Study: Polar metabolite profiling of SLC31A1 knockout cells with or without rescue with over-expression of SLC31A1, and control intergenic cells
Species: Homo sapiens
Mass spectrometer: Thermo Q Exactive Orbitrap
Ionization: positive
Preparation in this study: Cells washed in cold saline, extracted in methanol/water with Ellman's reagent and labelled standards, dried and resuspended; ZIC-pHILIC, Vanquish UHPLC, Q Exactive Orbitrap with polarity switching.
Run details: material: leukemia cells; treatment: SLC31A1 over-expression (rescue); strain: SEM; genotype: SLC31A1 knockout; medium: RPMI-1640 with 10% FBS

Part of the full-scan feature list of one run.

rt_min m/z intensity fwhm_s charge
7.00 189.087 6.9e6 10 1
7.00 113.035 6.1e6 8 -
7.00 130.050 6.0e6 10 1
7.00 129.102 5.4e6 21 1
7.00 190.107 4.9e6 14 1
7.00 199.071 4.1e6 10 1
7.03 104.071 1.7e7 22 1
7.03 157.061 1.6e7 13 1
7.06 191.103 5.5e6 13 1
7.06 161.092 4.1e6 29 1
7.08 171.113 8.8e6 116 -
7.08 239.064 8.5e6 11 1
7.08 132.102 6.8e6 40 -
7.08 124.087 5.7e6 17 1
7.11 170.092 3.4e7 14 1
7.13 217.082 6.9e7 10 1
7.13 334.161 1.3e7 8 1
7.13 262.140 9.8e6 10 1
7.13 340.175 6.0e6 10 1
7.16 118.086 6.5e7 13 1
7.16 124.100 3.2e7 11 -
7.16 72.081 9.7e6 11 1
7.16 77.091 8.2e6 13 -
7.19 88.076 8.2e6 13 1
7.21 332.145 2.7e7 10 1
7.21 120.065 1.4e7 16 1
7.21 74.096 4.1e6 51 -
7.24 230.186 6.1e6 21 1
7.27 156.102 4.8e6 17 1
7.29 116.074 6.3e6 14 -
7.32 70.065 2.1e7 10 -
7.32 155.045 4.2e6 24 1
7.35 122.084 9.9e7 10 -
7.37 118.086 9.8e6 22 -
7.37 116.066 9.0e6 19 -
7.37 116.075 7.1e6 17 1
7.40 116.071 1.2e9 16 1
7.40 117.074 6.6e7 16 1
7.40 70.065 2.3e7 11 1
7.51 194.102 9.4e6 19 1
7.53 173.056 6.3e6 35 1
7.59 136.076 8.2e6 8 -
7.61 122.081 1.7e8 13 1
7.61 113.035 2.2e7 16 1
7.61 165.055 8.6e6 8 1
7.61 145.099 5.3e6 8 -
7.64 104.071 1.1e7 19 1
7.67 182.081 4.0e7 16 1
7.67 136.076 9.2e6 10 1
7.69 192.108 3.3e7 14 -
7.69 170.092 1.3e7 21 1
7.69 165.055 9.8e6 8 1
7.69 174.085 6.6e6 14 -
7.69 145.100 6.3e6 8 -
7.69 400.173 4.6e6 11 1
7.72 128.071 5.5e6 16 1
7.77 189.087 1.2e8 14 1
7.77 171.076 2.0e7 14 1
7.77 153.066 6.0e6 16 1
7.88 162.112 8.2e7 18 1
7.88 219.097 1.1e7 27 1
7.88 206.102 8.4e6 26 1
7.96 146.118 3.6e7 18 1
8.06 175.108 1.3e7 19 1
8.06 132.102 8.4e6 49 -
8.12 386.158 4.4e6 11 1
8.14 106.086 2.9e7 6 -
8.14 261.108 1.4e7 13 1
8.14 201.087 6.5e6 13 1
8.17 144.982 9.3e6 53 -
8.25 249.108 6.2e6 11 1
8.25 173.092 4.9e6 16 1
8.28 158.092 5.9e6 18 1
8.30 261.144 5.1e6 11 1
8.30 301.101 4.5e6 14 1
8.33 106.086 7.7e7 18 1
8.33 166.053 2.3e7 14 1
8.33 172.067 1.8e7 14 -
8.33 88.076 4.6e6 27 -
8.36 279.119 6.2e7 21 1
8.38 531.303 1.6e7 16 1
8.38 74.096 1.1e7 65 -
8.41 204.087 5.8e6 13 1
8.41 225.048 4.9e6 13 1
8.44 235.092 3.5e7 13 1
8.44 185.056 2.8e7 17 1
8.44 167.045 1.0e7 13 1
8.44 137.035 6.1e6 13 1
8.44 284.134 4.7e6 21 1
8.46 187.071 1.5e7 13 1
8.49 180.087 4.0e7 13 1
8.49 372.142 3.6e7 13 1
8.49 247.058 1.3e7 11 1
8.54 277.103 1.3e7 11 1
8.54 221.113 6.0e6 19 1
8.57 196.073 8.6e6 11 1
8.57 247.140 6.4e6 14 1
8.57 178.071 6.0e6 16 1
8.57 217.082 5.5e6 14 1
8.57 174.087 4.4e6 16 1
